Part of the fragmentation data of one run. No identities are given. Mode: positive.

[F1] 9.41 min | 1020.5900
(885.6224,1000)
(884.6068,982)
(884.6160,754)
(879.7797,295)
(265.9790,245)
(796.6029,241)
(542.9211,227)
(174.9616,218)
(884.7002,214)
(792.5828,209)
(886.6158,205)
(820.6557,200)
(975.5934,200)
(563.8943,191)
(878.4815,191)
(907.6074,191)
(933.7816,186)
(697.5026,182)
(872.6692,182)
(884.7689,182)
(888.6387,182)
(897.7388,182)
(950.6541,182)
(269.1628,177)
(336.9367,177)
(870.5834,177)
(886.1843,177)
(906.6125,177)

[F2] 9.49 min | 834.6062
(834.6069,1000)
(430.9073,564)
(698.5457,384)
(776.5987,384)
(697.5374,365)
(226.9561,353)
(775.5018,338)
(498.9120,327)
(361.2816,293)
(387.2875,282)
(775.5388,278)
(653.5582,263)
(146.9832,244)
(362.9307,244)
(184.0786,241)
(526.3373,233)
(336.9294,229)
(713.2482,229)
(776.5352,229)
(592.8243,222)
(785.9072,214)
(164.1539,211)
(211.1430,211)
(413.2693,211)
(160.1247,207)
(229.9822,207)
(830.5835,207)
(398.8705,203)

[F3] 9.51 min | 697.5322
(639.4647,1000)
(638.4566,973)
(514.4628,882)
(270.9878,554)
(697.5273,468)
(362.9315,462)
(516.4670,457)
(226.9533,398)
(135.0048,371)
(373.8766,339)
(682.2966,339)
(621.7432,323)
(459.3867,306)
(515.4675,306)
(280.2719,301)
(388.3012,301)
(305.2850,280)
(200.9509,274)
(463.1566,274)
(638.5386,263)
(694.5308,258)
(579.3629,247)
(307.0785,242)
(426.0439,242)
(453.1674,242)
(474.4548,242)
(626.3269,237)
(514.8536,231)

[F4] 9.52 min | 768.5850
(184.0754,1000)
(226.9540,590)
(711.4937,253)
(709.5260,236)
(638.4475,218)
(627.5388,197)
(294.9417,186)
(710.5280,172)
(362.9308,162)
(430.9196,159)
(697.5406,152)
(768.5944,150)
(369.1698,110)
(436.1218,110)
(729.4862,108)
(165.1652,106)
(413.2753,106)
(561.5716,103)
(594.7689,99)
(613.5575,99)
(766.5728,99)
(336.9294,98)
(711.2936,98)
(561.5361,96)
(711.5378,96)
(566.8851,94)
(427.1825,93)
(158.9662,91)

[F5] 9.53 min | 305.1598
(305.1635,1000)
(212.2391,756)
(213.2564,443)
(247.1271,417)
(292.0341,165)

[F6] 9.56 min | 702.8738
(184.0760,1000)
(226.9550,622)
(362.9278,438)
(563.5541,145)
(637.9252,145)
(213.0123,135)
(363.9232,125)
(430.8993,121)
(339.3030,115)
(300.9919,110)
(391.2874,110)
(450.8825,104)
(613.5181,104)
(164.0086,102)
(376.8918,102)
(699.4982,102)
(339.2788,100)
(622.0310,100)
(158.9624,98)
(279.2833,96)
(427.1907,96)
(284.9256,94)
(337.2729,94)
(699.7750,94)
(325.2729,92)
(336.9257,92)
(505.7902,92)
(557.4197,92)

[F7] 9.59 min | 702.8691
(184.0744,1000)
(226.9539,837)
(294.9390,191)
(362.9348,154)
(158.9659,135)
(666.0198,135)
(227.9512,116)
(364.9565,106)
(344.8773,95)
(194.0901,92)
(228.9529,90)
(309.1885,88)
(361.1078,87)
(456.8437,87)
(491.2426,87)
(339.3008,85)
(540.7993,85)
(640.4561,85)
(276.2748,81)
(502.2917,81)
(639.7714,80)
(293.1813,76)
(377.9783,76)
(522.8593,75)
(540.5355,75)
(556.8043,75)
(185.0795,73)
(337.2802,73)

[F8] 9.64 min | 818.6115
(184.0764,1000)
(759.5338,416)
(226.9548,355)
(818.6075,313)
(762.5520,214)
(274.0946,211)
(757.5191,190)
(378.9385,187)
(516.8470,187)
(345.9426,178)
(283.1513,172)
(440.9604,172)
(804.5166,166)
(232.8965,160)
(421.9132,157)
(200.9582,154)
(760.5897,154)
(497.9124,151)
(557.8568,151)
(186.0866,148)
(351.8419,148)
(808.5970,148)
(272.9735,145)
(613.5880,145)
(760.5377,142)
(655.1555,139)
(381.2976,135)
(632.5982,135)

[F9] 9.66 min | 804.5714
(184.0771,1000)
(804.5707,617)
(749.5222,597)
(226.9515,512)
(342.2214,448)
(361.2795,398)
(759.5447,358)
(387.2940,318)
(146.9931,313)
(682.8945,303)
(745.4997,303)
(748.5300,293)
(709.5007,289)
(747.5044,274)
(749.5907,269)
(762.5558,269)
(394.8780,254)
(621.4811,254)
(620.5230,249)
(630.7426,249)
(790.6119,249)
(599.4911,244)
(164.0098,239)
(200.9639,239)
(446.3512,239)
(801.7275,239)
(531.8901,234)
(780.5992,234)

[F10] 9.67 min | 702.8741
(226.9549,1000)
(184.0762,374)
(294.9452,212)
(700.4854,145)
(232.9056,117)
(697.7233,117)
(175.9501,113)
(430.9242,111)
(270.9846,105)
(279.2733,105)
(494.4457,105)
(257.9330,103)
(430.8388,102)
(135.0039,100)
(150.9741,100)
(158.9670,100)
(564.5499,100)
(600.5684,100)
(554.8290,98)
(362.9291,96)
(548.8216,96)
(227.9662,92)
(336.9258,90)
(360.8469,90)
(451.9735,86)
(185.0781,83)
(660.8015,83)
(507.9947,81)

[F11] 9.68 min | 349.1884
(349.1900,1000)
(184.0762,526)
(123.0846,456)
(289.2079,193)
(347.1985,184)
(225.1116,53)

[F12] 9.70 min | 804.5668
(184.0742,1000)
(226.9608,873)
(804.5583,750)
(621.4787,525)
(749.5217,525)
(150.1292,490)
(746.5023,449)
(200.9612,367)
(361.2746,342)
(745.4700,337)
(387.2901,332)
(203.0298,322)
(747.4968,322)
(573.8005,316)
(639.5599,311)
(285.9377,306)
(307.3122,306)
(404.9348,306)
(417.3716,301)
(336.9623,296)
(389.2979,296)
(499.3522,296)
(494.9725,291)
(768.5995,286)
(216.9311,275)
(366.3723,275)
(431.0578,275)
(622.8254,275)

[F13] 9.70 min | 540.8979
(200.9559,1000)
(135.0023,248)
(191.0825,237)
(435.3408,237)
(464.7813,229)
(393.3095,226)
(538.6216,222)
(146.9808,211)
(265.2687,203)
(197.9786,188)
(226.9579,180)
(402.8510,177)
(265.9693,173)
(426.8247,173)
(240.9219,165)
(351.1778,165)
(333.2754,154)
(310.9407,147)
(337.1633,143)
(161.0023,135)
(355.2472,132)
(537.5691,124)
(539.1114,120)
(298.9204,105)
(290.1394,98)
(174.9563,94)
(291.1165,94)
(159.9701,83)

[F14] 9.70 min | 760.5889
(184.0786,1000)
(760.5866,848)
(758.5814,424)
(337.2729,362)
(488.8943,330)
(369.2386,326)
(689.8080,326)
(185.0835,290)
(704.5212,286)
(575.3604,281)
(401.9368,272)
(430.9229,263)
(362.9333,259)
(693.0683,259)
(485.2181,245)
(742.5820,241)
(756.5850,241)
(276.9435,237)
(313.2894,237)
(365.3102,232)
(422.8878,232)
(697.5289,232)
(616.5930,223)
(420.3164,219)
(583.6581,219)
(314.2906,214)
(698.4858,214)
(340.2950,210)

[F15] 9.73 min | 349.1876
(349.1900,1000)
(347.1999,380)
(208.1088,270)
(234.1191,95)

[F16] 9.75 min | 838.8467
(430.9169,1000)
(226.9544,887)
(768.5972,575)
(362.9291,567)
(769.6120,393)
(834.6155,382)
(836.6143,375)
(709.5286,367)
(184.0764,356)
(835.5989,327)
(770.5913,291)
(771.5869,284)
(836.6741,255)
(465.2191,247)
(174.9432,244)
(566.8885,236)
(146.9803,233)
(162.9628,233)
(776.5698,233)
(586.5031,218)
(836.7636,215)
(714.4073,211)
(770.5485,211)
(695.6589,207)
(712.5255,204)
(771.5600,200)
(777.6135,200)
(834.5621,200)

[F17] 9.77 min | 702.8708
(226.9557,1000)
(337.2726,331)
(158.9655,234)
(184.0758,230)
(362.9240,185)
(294.9430,157)
(338.2793,157)
(227.9578,155)
(185.0727,122)
(390.2763,111)
(364.2551,103)
(228.9664,100)
(341.1913,98)
(560.5204,98)
(329.2367,95)
(343.1425,92)
(149.1335,90)
(295.2568,90)
(627.3982,87)
(279.2700,86)
(337.3131,86)
(216.9311,84)
(420.8551,81)
(527.1732,78)
(92.0613,74)
(315.1061,74)
(273.1938,73)
(344.8625,71)

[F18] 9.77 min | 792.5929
(605.5552,1000)
(184.0782,810)
(792.5930,716)
(733.5211,702)
(185.0809,644)
(606.5565,633)
(604.5485,388)
(735.5367,338)
(605.6269,317)
(734.5392,313)
(736.5397,288)
(789.6389,273)
(737.4944,248)
(422.2771,245)
(195.0019,241)
(352.2961,234)
(638.6845,227)
(146.9816,223)
(362.9215,223)
(726.5077,223)
(768.6130,216)
(186.0852,212)
(723.2540,209)
(226.9577,201)
(489.2332,201)
(683.4948,201)
(330.9216,198)
(434.3323,198)

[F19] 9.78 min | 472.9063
(200.9498,1000)
(135.0039,494)
(471.3949,331)
(134.0169,266)
(471.3508,249)
(201.0497,245)
(129.9881,240)
(333.1700,236)
(471.3156,227)
(136.9169,197)
(172.1118,189)
(265.9628,185)
(150.1268,176)
(318.8371,176)
(467.8713,172)
(435.2287,163)
(238.2603,146)
(370.8810,94)
(158.9709,82)
(470.3369,82)

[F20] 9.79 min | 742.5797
(184.0760,1000)
(742.5872,626)
(683.5078,527)
(684.5093,341)
(537.5250,299)
(226.9624,177)
(538.5268,159)
(146.9852,147)
(559.5049,141)
(200.9611,139)
(685.5200,120)
(404.9188,115)
(270.9780,108)
(740.5474,89)
(472.9184,87)
(158.9759,80)
(683.7997,73)
(709.5095,73)
(232.9208,72)
(284.9827,69)
(718.8879,69)
(430.9214,66)
(185.0781,65)
(135.0025,64)
(508.3581,64)
(398.8824,62)
(560.5225,62)
(681.4485,62)

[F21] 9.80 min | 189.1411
(134.0984,1000)
(189.1374,549)
(149.1215,434)
(146.0846,376)
(174.1270,358)
(117.0574,341)
(148.1169,301)
(173.1106,225)
(135.1089,185)
(162.1229,173)
(134.1644,58)

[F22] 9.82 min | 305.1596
(212.2417,1000)
(91.0520,602)
(214.2457,398)

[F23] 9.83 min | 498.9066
(158.9662,1000)
(226.9525,468)
(382.2464,165)
(90.9799,142)
(349.1704,138)
(160.9695,122)
(189.0083,119)
(480.8200,110)
(282.3181,103)
(179.1136,99)
(219.9814,99)
(496.9004,96)
(230.9330,94)
(158.1389,80)
(237.1588,80)
(497.3885,78)
(173.0845,76)
(228.9559,76)
(309.1710,76)
(361.3347,76)
(323.8817,73)
(227.1557,69)
(227.2726,69)
(439.3112,64)
(303.2334,62)
(381.1771,55)
(441.2279,53)
(365.2075,50)

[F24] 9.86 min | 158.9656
(146.0845,1000)
(145.0786,495)
(144.0888,333)
(156.0859,255)
(104.0495,240)

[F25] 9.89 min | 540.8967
(200.9538,1000)
(259.1138,312)
(272.0241,279)
(537.5091,234)
(158.9663,229)
(129.9904,225)
(140.1447,217)
(201.9621,213)
(192.8776,209)
(360.8658,209)
(537.8414,209)
(135.0049,205)
(464.9058,205)
(226.9517,197)
(336.9258,197)
(538.6157,197)
(251.1321,188)
(351.1442,188)
(480.2334,188)
(270.9780,180)
(310.9302,168)
(264.2810,164)
(422.2976,164)
(523.3464,164)
(332.2480,160)
(508.2773,156)
(512.8055,156)
(265.9628,152)

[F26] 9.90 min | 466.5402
(466.5398,1000)
(242.2914,55)
(129.9871,25)
(331.1244,21)
(279.1270,19)
(294.8740,19)
(454.8466,19)
(407.2850,19)
(190.9174,18)
(365.1353,18)
(452.2358,16)
(270.3096,15)
(392.8203,15)
(136.0009,14)
(464.5068,14)
(287.1235,13)
(462.1977,12)
(464.3181,12)
(158.9633,11)
(123.0426,11)
(463.0410,10)
(464.9186,10)

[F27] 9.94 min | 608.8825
(200.9552,1000)
(226.9542,422)
(270.9786,309)
(135.0256,196)
(158.9674,196)
(265.9648,187)
(201.9609,183)
(328.3345,183)
(520.5910,165)
(129.9881,156)
(452.8074,153)
(603.5130,153)
(140.1470,147)
(360.1289,141)
(404.9188,135)
(435.8891,135)
(301.0299,128)
(413.8378,128)
(446.7801,128)
(465.2448,128)
(336.9285,125)
(606.4255,122)
(227.9632,116)
(545.4187,116)
(366.8028,113)
(416.4005,110)
(268.9539,107)
(403.0828,107)

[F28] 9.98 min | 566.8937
(226.9545,1000)
(158.9682,403)
(227.9563,188)
(395.8198,111)
(90.9856,106)
(284.3019,101)
(564.4427,99)
(246.8925,93)
(310.3247,91)
(282.2769,86)
(111.1165,85)
(364.9984,83)
(227.0267,80)
(307.9824,80)
(498.8276,75)
(195.1034,73)
(301.2129,69)
(314.8801,69)
(362.9215,67)
(274.1849,65)
(322.8689,65)
(347.1837,64)
(391.8939,64)
(312.3284,57)
(298.9135,55)
(311.3233,54)
(440.9145,54)
(308.9016,52)

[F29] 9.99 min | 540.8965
(200.9548,1000)
(158.9653,531)
(226.9546,434)
(538.5963,312)
(537.6429,258)
(135.0030,238)
(239.9560,215)
(455.2202,207)
(129.9893,203)
(538.6309,203)
(202.9107,195)
(301.2060,184)
(282.2746,176)
(297.1784,176)
(243.9400,172)
(485.2620,172)
(539.2593,168)
(281.0021,164)
(537.2969,164)
(520.5864,160)
(459.3142,156)
(538.4138,148)
(268.9507,145)
(437.2239,137)
(298.3185,117)
(537.6077,117)
(282.0840,105)
(398.2665,98)

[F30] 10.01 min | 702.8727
(226.9542,1000)
(337.2795,827)
(362.9286,347)
(184.0771,329)
(364.2665,207)
(338.2777,134)
(365.2678,122)
(97.1018,115)
(306.2778,94)
(155.0062,90)
(366.2618,90)
(179.1509,88)
(466.5507,87)
(162.1331,81)
(184.1074,81)
(147.1135,78)
(261.2228,78)
(329.2421,78)
(429.9842,78)
(430.9191,76)
(520.8317,76)
(279.2800,74)
(611.8481,74)
(185.0805,73)
(218.9259,73)
(313.2858,73)
(111.1207,71)
(528.8011,71)

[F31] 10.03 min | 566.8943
(226.9540,1000)
(158.9665,417)
(227.9619,87)
(181.0873,81)
(159.9736,80)
(281.3224,80)
(388.8504,76)
(160.0366,74)
(282.2874,73)
(294.9572,73)
(327.3400,72)
(151.1478,69)
(285.1306,69)
(96.0896,68)
(310.2462,60)
(309.3040,59)
(124.0425,54)
(162.0545,54)
(228.9601,54)
(160.9644,53)
(381.1849,53)
(391.8545,53)
(322.8868,52)
(310.3374,50)
(362.9287,49)
(243.0642,48)
(366.9019,48)
(158.0513,47)

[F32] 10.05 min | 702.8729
(226.9555,1000)
(337.2758,697)
(184.0750,319)
(362.9312,238)
(294.9433,206)
(364.2641,125)
(185.0754,122)
(338.2855,122)
(158.9675,121)
(488.8151,95)
(559.5226,95)
(216.9164,91)
(227.9542,80)
(263.2403,80)
(363.9284,78)
(557.4855,75)
(266.2940,73)
(531.5414,73)
(570.8961,72)
(270.9780,69)
(668.4771,69)
(391.2677,68)
(193.2011,65)
(295.9423,64)
(297.2848,64)
(138.1375,62)
(159.0411,61)
(229.9779,61)

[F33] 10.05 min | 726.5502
(681.4805,1000)
(587.5242,798)
(723.5193,763)
(540.4950,728)
(586.5248,702)
(680.4825,702)
(338.2764,693)
(123.1265,640)
(340.2898,597)
(404.9013,597)
(294.9389,570)
(120.9631,544)
(200.9481,526)
(226.9541,526)
(366.9058,526)
(164.0137,509)
(337.2797,509)
(388.2606,509)
(386.9377,491)
(504.9044,491)
(151.1478,474)
(183.2039,474)
(468.8706,474)
(582.4952,474)
(215.1818,465)
(320.8587,465)
(457.2448,465)
(221.1519,456)

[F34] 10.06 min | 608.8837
(200.9553,1000)
(226.9563,306)
(270.9824,287)
(135.0032,261)
(311.2636,191)
(158.9656,188)
(197.9816,171)
(472.9258,166)
(251.1353,163)
(288.8899,160)
(606.6313,155)
(172.1144,152)
(240.9219,138)
(483.5537,138)
(129.9881,135)
(298.9135,135)
(307.1901,135)
(413.2753,135)
(125.0197,124)
(281.1456,124)
(282.3214,124)
(287.0729,124)
(314.1742,124)
(605.3967,124)
(268.9343,118)
(405.9086,118)
(606.5088,115)
(327.3292,112)

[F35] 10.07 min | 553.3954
(313.1837,1000)
(550.6310,945)
(551.6339,770)
(226.9535,612)
(145.9619,370)
(262.9078,358)
(197.9884,345)
(158.9644,333)
(282.1208,333)
(315.1788,333)
(479.3006,327)
(386.8907,321)
(551.8516,321)
(312.2124,315)
(378.1408,303)
(262.7465,291)
(370.8810,279)
(129.0504,267)
(310.1096,260)
(537.8368,260)
(216.9222,255)
(243.9524,255)
(314.1868,249)
(344.2456,242)
(551.3375,230)
(551.3961,224)
(200.9509,218)
(311.2917,218)

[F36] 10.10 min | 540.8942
(200.9540,1000)
(538.6298,271)
(158.9678,269)
(333.1700,188)
(197.9744,186)
(537.3845,183)
(265.9726,172)
(150.1268,169)
(255.1185,166)
(129.9897,163)
(155.0334,163)
(202.9958,163)
(366.8905,163)
(197.0877,158)
(270.9777,158)
(201.9536,155)
(157.0271,147)
(116.0519,141)
(415.2641,139)
(277.1157,133)
(494.2378,125)
(198.9809,122)
(286.3147,122)
(537.6101,119)
(538.5802,119)
(475.2050,116)
(538.3630,114)
(321.1832,102)

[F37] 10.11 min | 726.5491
(337.2818,1000)
(724.5894,689)
(164.0096,547)
(724.5598,498)
(585.5369,423)
(679.4559,330)
(339.2859,307)
(455.2669,307)
(586.5380,307)
(226.9546,288)
(362.9277,277)
(93.0742,259)
(606.5432,247)
(200.9586,243)
(440.2332,240)
(184.0777,236)
(307.2878,236)
(361.2726,236)
(540.5124,232)
(387.2626,221)
(222.1296,217)
(221.1963,214)
(723.6127,214)
(364.2725,210)
(338.2808,206)
(340.3061,198)
(542.4899,198)
(548.2996,198)

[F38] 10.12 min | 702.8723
(226.9544,1000)
(337.2755,581)
(362.9352,581)
(184.0748,464)
(158.9666,338)
(294.9445,257)
(338.2775,248)
(559.5186,181)
(364.2675,165)
(279.2686,163)
(295.9412,145)
(701.2816,145)
(97.0636,136)
(284.3112,132)
(340.3097,132)
(540.5402,130)
(631.5075,126)
(227.9573,124)
(312.8210,122)
(125.0019,120)
(133.0996,120)
(306.2769,118)
(526.9858,118)
(263.2499,112)
(280.2638,110)
(311.1408,110)
(338.3190,110)
(155.0037,106)

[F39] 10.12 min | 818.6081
(184.0759,1000)
(818.6102,499)
(760.5538,358)
(226.9600,239)
(759.5364,227)
(761.5428,191)
(692.8273,179)
(412.2887,169)
(631.5675,169)
(507.3311,164)
(240.1132,161)
(547.2958,161)
(146.9818,156)
(352.8982,154)
(731.5845,151)
(759.5756,151)
(748.5028,149)
(502.8863,146)
(668.8579,146)
(480.9053,141)
(490.8633,141)
(589.3164,141)
(814.5561,141)
(623.2725,139)
(758.5657,139)
(547.3307,136)
(615.3038,134)
(276.9368,131)

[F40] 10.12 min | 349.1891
(349.1917,1000)
(207.0765,371)
(170.1514,339)
(135.1112,306)
(336.1810,274)
(223.2760,188)

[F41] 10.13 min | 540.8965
(200.9547,1000)
(135.0019,432)
(158.9633,348)
(154.1624,308)
(538.5842,273)
(226.9509,269)
(136.0056,264)
(337.2035,256)
(408.8248,251)
(496.2440,247)
(132.9638,242)
(265.9563,234)
(270.1400,234)
(202.9958,211)
(539.3240,207)
(330.8927,194)
(526.4286,194)
(336.1846,185)
(134.0192,176)
(481.2938,176)
(324.8602,167)
(448.9787,163)
(537.5767,163)
(538.6317,163)
(201.9621,159)
(270.9747,154)
(282.2846,154)
(108.0830,145)

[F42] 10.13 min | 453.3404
(187.0369,1000)
(200.9554,398)
(188.0465,326)
(372.1853,291)
(285.0298,265)
(349.2002,224)
(385.3147,219)
(301.1438,199)
(451.2629,199)
(300.8814,194)
(410.3311,189)
(146.9808,179)
(402.8550,153)

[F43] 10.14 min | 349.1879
(349.1873,1000)
(129.0368,268)
(293.1370,251)
(241.2772,183)
(213.1111,170)
(347.2505,149)
(219.1410,123)
(307.1656,102)
(126.0923,47)

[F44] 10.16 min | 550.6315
(550.6369,1000)
(470.7816,144)
(313.1812,137)
(506.4439,113)
(164.9249,111)
(161.1311,104)
(329.2512,100)
(482.3684,99)
(128.9555,97)
(337.1596,97)
(281.9470,95)
(488.8415,95)
(162.9399,93)
(140.1447,92)
(181.1650,92)
(135.0117,85)
(286.3248,85)
(547.5588,83)
(548.3834,81)
(263.2080,76)
(186.9945,74)
(284.3011,74)
(548.4207,74)
(276.9467,72)
(307.2668,72)
(311.2917,72)
(353.1983,72)
(489.3961,72)

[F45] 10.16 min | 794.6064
(184.0772,1000)
(606.5551,274)
(226.9552,258)
(605.5516,217)
(794.6117,211)
(589.5609,191)
(792.5959,176)
(146.9827,174)
(120.9631,126)
(200.9565,126)
(454.8721,124)
(735.5247,120)
(711.7979,118)
(242.9246,116)
(508.8518,114)
(724.5820,110)
(167.9829,108)
(406.9156,107)
(508.9506,105)
(136.1100,103)
(207.9997,103)
(342.3061,103)
(503.9121,103)
(86.1002,101)
(439.2111,101)
(242.1095,99)
(389.3097,99)
(453.3623,99)

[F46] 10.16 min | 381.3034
(158.9633,1000)
(175.0327,346)
(106.9522,278)
(353.1908,271)
(379.2252,271)
(249.1366,228)
(364.1244,228)
(248.0540,204)
(321.2795,204)
(339.6748,37)

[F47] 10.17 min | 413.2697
(150.1307,1000)
(140.9611,431)
(116.0498,370)
(346.9872,349)
(255.1280,329)
(356.1630,329)
(255.1566,322)
(343.1904,294)
(209.0832,253)
(371.2222,247)
(117.9268,164)
(122.9477,158)
(300.8780,116)
(196.7637,41)

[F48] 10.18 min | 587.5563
(587.5569,1000)
(158.9623,350)
(390.8584,350)
(294.9492,345)
(177.1136,325)
(281.3091,311)
(109.9699,296)
(519.4121,291)
(226.9579,277)
(385.1663,277)
(218.9377,272)
(585.5075,262)
(355.2772,257)
(385.2054,257)
(519.3339,257)
(544.3642,252)
(193.0849,243)
(230.9296,219)
(449.4089,219)
(404.9148,214)
(562.7796,194)
(315.1874,184)
(398.8784,180)
(544.8751,180)
(275.0358,170)
(247.0958,165)
(449.1811,165)
(216.9282,160)

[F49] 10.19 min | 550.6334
(550.6335,1000)
(298.9238,195)
(226.9667,136)
(200.9706,130)
(422.8581,130)
(485.3759,128)
(158.9608,115)
(481.3593,113)
(210.1147,108)
(483.2168,108)
(162.9399,104)
(265.9466,102)
(230.9326,97)
(345.2544,95)
(349.1890,91)
(538.8387,89)
(354.1752,80)
(343.2272,67)
(467.2172,67)
(459.3185,65)
(296.3316,58)
(351.2486,48)
(479.2962,48)
(231.0929,28)
(279.0904,24)

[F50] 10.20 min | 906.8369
(362.9311,1000)
(430.9218,996)
(768.5923,805)
(709.5165,549)
(769.5972,549)
(770.4957,385)
(566.8972,363)
(498.9132,354)
(650.2997,354)
(835.6115,341)
(770.5905,327)
(460.9321,292)
(336.9411,270)
(614.5044,270)
(404.9268,265)
(544.8704,257)
(634.8839,257)
(796.7288,257)
(837.7051,257)
(431.9218,252)
(839.5590,252)
(465.2319,248)
(146.9856,243)
(500.9545,243)
(586.7827,234)
(596.3182,234)
(744.8483,230)
(774.5527,230)

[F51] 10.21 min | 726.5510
(337.2767,1000)
(586.5355,993)
(226.9517,887)
(184.0777,695)
(339.2917,610)
(680.4716,575)
(585.5266,532)
(306.2750,518)
(724.5499,518)
(401.9568,482)
(267.2659,468)
(164.0102,461)
(158.9659,454)
(681.4734,454)
(237.1067,447)
(390.2824,447)
(362.2887,440)
(119.0843,433)
(541.4799,426)
(330.2884,418)
(263.2467,404)
(391.2879,404)
(723.4949,404)
(336.9349,397)
(131.0795,390)
(129.9904,376)
(198.9641,376)
(582.5018,376)

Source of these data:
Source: Homo sapiens
Instrument: maXis
Study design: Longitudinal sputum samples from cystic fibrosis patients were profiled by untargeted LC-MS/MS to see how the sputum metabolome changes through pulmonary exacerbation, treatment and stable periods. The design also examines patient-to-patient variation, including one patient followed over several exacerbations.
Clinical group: cystic fibrosis
Method: Bruker maXis qTOF, positive mode, LC-MS/MS
Extract: ethyl acetate then methanol
Material: sputum
Study: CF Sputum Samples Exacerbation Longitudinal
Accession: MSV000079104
